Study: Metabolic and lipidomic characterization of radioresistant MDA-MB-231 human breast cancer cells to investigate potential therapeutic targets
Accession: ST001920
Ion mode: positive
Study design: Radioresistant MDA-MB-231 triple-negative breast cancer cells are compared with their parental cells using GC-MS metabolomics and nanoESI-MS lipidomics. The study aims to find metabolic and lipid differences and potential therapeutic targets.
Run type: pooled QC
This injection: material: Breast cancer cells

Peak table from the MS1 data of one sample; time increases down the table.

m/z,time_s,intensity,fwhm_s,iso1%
626.9,57,2.7e4,10,-
810.5,57,2.7e4,9,-
685.0,57,2.1e4,2,-
814.5,57,2.1e4,4,-
815.8,57,1.8e4,1,-
613.1,57,1.8e4,2,-
794.5,57,1.8e4,6,-
799.8,57,2.8e4,6,-
564.0,57,2.2e4,10,-
794.4,57,1.7e4,8,-
565.1,57,1.6e4,4,-
610.3,57,2.8e4,3,-
719.7,57,1.6e4,1,-
612.3,57,1.6e4,1,-
1034.7,57,1.9e4,8,-
986.0,57,1.7e4,2,-
777.1,57,1.7e4,4,-
578.7,57,2.9e4,1,59
823.0,57,2.3e4,3,78
706.6,57,2.3e4,3,-
719.9,57,2.1e4,1,-
809.4,57,2.0e4,6,-
676.1,57,1.9e4,2,-
641.2,57,1.7e4,3,-
624.3,57,1.6e4,3,-
775.0,58,2.6e4,10,-
782.5,58,2.6e4,5,-
1037.4,58,2.4e4,1,-
746.1,58,2.1e4,2,-
1128.4,58,2.0e4,1,-
796.5,58,1.9e4,12,-
630.8,58,1.6e4,7,-
504.6,58,2.0e4,6,-
769.5,58,1.8e4,8,-
734.1,58,1.6e4,2,-
825.9,58,1.6e4,6,-
832.7,58,2.1e4,3,-
692.8,58,1.6e4,2,-
575.9,58,1.6e4,3,-
785.2,58,3.3e4,6,-
